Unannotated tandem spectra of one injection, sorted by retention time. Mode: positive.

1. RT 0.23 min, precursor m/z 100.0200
m/e	56.9653	58.9538	58.9983	59.9991	77.0086	82.0140	83.0146	95.0191
I(rel)	103	186	769	32	514	1000	44	89

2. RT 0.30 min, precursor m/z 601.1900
m/e	52.8961	78.9855	226.8312	285.8723	295.0885	301.0523	455.1069	475.4251	601.1948
I(rel)	24	26	33	35	122	31	52	41	1000

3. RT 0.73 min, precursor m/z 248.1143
m/e	69.9705	84.9598	102.9704	174.9008	192.9109	210.9214	215.0821	216.8867	224.7495	224.9286	230.1042	248.1143
I(rel)	17	177	21	81	148	35	17	17	16	40	142	1000

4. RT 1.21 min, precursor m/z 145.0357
m/e	56.9654	61.0112	72.0811	84.9599	97.0077	102.9704	121.9664	122.0194
I(rel)	32	39	38	1000	43	151	94	676

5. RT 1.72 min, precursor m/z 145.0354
m/e	84.9599	97.0080	102.9705	121.9663	122.0194
I(rel)	1000	58	144	96	691

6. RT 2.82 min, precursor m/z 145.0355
m/e	84.9599	97.0078	102.9705	104.0088	120.9810	121.9663	122.0194
I(rel)	896	58	142	41	63	254	1000

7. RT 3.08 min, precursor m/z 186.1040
m/e	62.9523	84.9599	85.9635	88.0218	93.8743	102.9705	143.9975	144.0657	186.1042
I(rel)	36	576	28	179	26	71	49	39	1000

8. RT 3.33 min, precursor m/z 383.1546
m/e	63.0718	180.1019	182.0554	226.0456	348.0734	383.1556
I(rel)	56	123	83	1000	74	854

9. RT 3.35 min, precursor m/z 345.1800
m/e	63.9116	70.0656	185.8970	190.0843	202.0843	258.9510	281.0710	327.1678	328.1709
I(rel)	47	122	56	267	87	59	232	1000	91

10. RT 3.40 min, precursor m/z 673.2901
m/e	285.1595	343.1655	344.1732	345.1762	469.2579	673.2889
I(rel)	57	361	1000	100	32	79

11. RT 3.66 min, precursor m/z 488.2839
m/e	91.9110	110.0716	178.0977	180.1018	184.1084	196.1083	345.1444
I(rel)	33	78	252	38	72	1000	153

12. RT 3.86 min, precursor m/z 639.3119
m/e	212.0659	224.0663	337.1504	345.1552	346.1581	389.1453	390.1506	470.2385	514.2294	515.2311	639.3152
I(rel)	521	750	49	1000	97	500	48	151	428	62	74

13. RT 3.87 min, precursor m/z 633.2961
m/e	91.9126	224.0608	357.1553	383.1282	384.1343	401.1390	508.2131	633.2953
I(rel)	127	73	35	1000	56	385	412	124

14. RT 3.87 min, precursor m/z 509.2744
m/e	144.0809	168.1019	180.1020	181.1054	217.0974	293.1860	305.1860
I(rel)	306	151	1000	52	114	58	47

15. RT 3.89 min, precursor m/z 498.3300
m/e	51.0191	78.0001	81.9925	90.0372	91.9121	98.0601	108.0477	135.0783	195.9967	301.1421	398.3055	416.3139	427.2849	434.3270	444.2929	462.3039	480.3152	494.7077	498.3228
I(rel)	32	37	41	74	49	70	1000	41	45	47	389	154	206	366	59	268	67	46	70

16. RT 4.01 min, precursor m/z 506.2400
m/e	84.9602	91.9115	154.0655	171.0915	215.0834	309.1587	343.2013	383.1902	401.2008	419.2139	437.2210	465.2171	483.2266	484.2325	501.2392
I(rel)	114	36	33	289	35	44	32	41	123	136	63	274	1000	146	41

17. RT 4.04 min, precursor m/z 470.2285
m/e	180.1023	345.1449	345.1815	346.1487	428.2724
I(rel)	45	1000	55	135	36

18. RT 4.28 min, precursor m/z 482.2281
m/e	106.0653	108.0478	148.0758	166.0862	180.1014	285.1587	313.1177	313.1544	314.1578	418.3313
I(rel)	109	105	94	73	159	185	35	1000	117	38

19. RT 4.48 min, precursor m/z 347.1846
m/e	85.0650	95.0858	109.1019	133.1011	161.1322	170.8382	255.2087	301.1791	329.2477	347.1833
I(rel)	206	64	72	72	82	54	67	133	106	1000

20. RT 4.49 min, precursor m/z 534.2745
m/e	84.9600	215.0204	307.2310	362.2335	411.2188	429.2326	447.2415	448.2473	465.2531	466.2576	473.6729	511.2601
I(rel)	44	37	42	233	87	297	773	93	1000	180	39	164

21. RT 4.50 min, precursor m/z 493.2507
m/e	88.9920	112.9452	155.8622	202.0851	227.1789	313.0139	369.7845	411.2235	429.2315	447.2419	465.2524
I(rel)	161	164	170	395	198	192	173	223	608	1000	930

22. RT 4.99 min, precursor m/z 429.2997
m/e	74.9386	81.0700	83.0857	93.0700	95.0857	107.0857	109.1016	113.0963	119.0858	121.1012	133.1015	135.1161	137.1340	147.1176	149.0963	157.1010	159.1172	171.1171	175.1482	177.1630	185.1318	187.1486	239.1290	318.0507	383.2961	393.2797	411.2885
I(rel)	98	175	107	114	443	431	207	121	118	256	497	138	91	144	167	147	412	130	137	108	146	242	125	113	454	247	1000

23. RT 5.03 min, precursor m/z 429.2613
m/e	73.9934	81.0705	88.9473	95.0855	107.0856	109.1016	123.1172	131.0855	141.8354	144.1443	145.1017	161.1322	173.1317	211.1499	238.0169	300.2473	393.2821	411.2902	429.2567
I(rel)	46	78	77	100	102	72	75	85	62	60	78	77	67	77	59	72	64	143	1000

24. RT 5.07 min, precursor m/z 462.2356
m/e	75.0268	79.8983	91.9145	146.0580	177.8979	188.0686	204.0637	216.0634	269.1627	270.1666	281.1628	309.1578	337.1526	338.1581	434.2489	462.2366
I(rel)	15	15	14	165	15	61	15	145	453	25	51	86	291	68	18	1000

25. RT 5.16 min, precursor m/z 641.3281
m/e	212.0660	224.0661	225.0692	315.1675	337.1500	338.1531	349.1500
I(rel)	335	1000	60	193	657	59	110

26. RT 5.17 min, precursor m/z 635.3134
m/e	180.1021	224.0598	242.0698	331.1366	343.1424	349.1439	350.1472	361.1436	367.1544	385.1443	456.2174	510.2274
I(rel)	83	231	73	206	106	1000	63	46	315	65	128	127

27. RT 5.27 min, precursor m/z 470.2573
m/e	80.9483	429.2311	447.2421	448.2471
I(rel)	66	337	1000	126

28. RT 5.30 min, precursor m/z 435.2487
m/e	56.2853	60.6012	62.4583	68.5288	75.4049	85.3687	107.8369	125.8207	130.6061	435.2487
I(rel)	39	41	38	40	44	42	57	44	45	1000

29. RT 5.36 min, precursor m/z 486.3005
m/e	91.9109	95.0861	116.1118	445.2956	486.2988
I(rel)	89	92	80	141	1000

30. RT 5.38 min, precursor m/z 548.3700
m/e	54.0470	105.0969	435.2472	548.3683
I(rel)	62	62	105	1000

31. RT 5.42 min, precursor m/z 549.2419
m/e	56.9436	56.9468	149.9087	160.1445	217.2772	233.9191	265.2941	413.2672	435.2488	436.2488	503.3372
I(rel)	52	56	76	64	70	67	66	1000	864	86	80

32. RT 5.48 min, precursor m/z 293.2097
m/e	50.0807	67.0547	71.0859	81.0702	95.0858	108.0807	109.1012	123.1170	135.1169	137.0962	137.1315	149.0966	151.1122	161.1332	168.1022	195.9046	293.2098
I(rel)	48	305	74	440	624	70	266	105	85	60	69	72	119	67	124	67	1000

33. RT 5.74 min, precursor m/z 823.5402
m/e	395.2267	413.2368	431.2481	432.2519	449.2579	450.2617	467.2667
I(rel)	77	412	693	76	1000	91	139

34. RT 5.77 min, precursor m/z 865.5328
m/e	80.9481	437.2640	473.2408	474.2454
I(rel)	1000	137	327	35

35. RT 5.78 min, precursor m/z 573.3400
m/e	91.9134	146.0577	148.0735	202.0840	203.0866	315.1678	327.1683	437.2647	573.3428
I(rel)	32	224	254	1000	30	650	264	99	66

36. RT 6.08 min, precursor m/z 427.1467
m/e	95.0856	149.0967	359.1599	360.1653	427.1496
I(rel)	32	109	1000	132	32

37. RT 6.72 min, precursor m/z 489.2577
m/e	80.9481	82.9449	90.9767	91.9138	340.8961	421.2692	422.2728	489.2574
I(rel)	57	223	283	32	37	1000	135	151

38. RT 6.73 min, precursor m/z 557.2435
m/e	90.9769	145.8552	203.1778	215.2076	294.8853	353.1947	421.2693	422.2724	438.3249	489.2576
I(rel)	325	53	53	66	53	58	1000	110	58	270

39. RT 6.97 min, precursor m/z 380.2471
m/e	234.8369	281.0955	321.2100	339.1819	339.2209	340.2279	357.2328	375.2425
I(rel)	34	31	384	65	1000	44	529	52

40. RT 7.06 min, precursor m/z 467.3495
m/e	64.9780	91.9112	97.8631	262.9230	350.6771	367.2621	368.2672	467.3532
I(rel)	59	55	60	70	68	261	67	1000

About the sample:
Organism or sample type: Rattus norvegicus
Mass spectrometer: Q Exactive
Preparation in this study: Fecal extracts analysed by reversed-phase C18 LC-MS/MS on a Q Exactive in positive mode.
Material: feces
Setting: chronic disruption of rhythms
Treatment: prebiotic diet
Data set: ONR Primary - Rat - fecal
Keywords: ONR, Stool, metabolomics, sleep, GNPS
Repository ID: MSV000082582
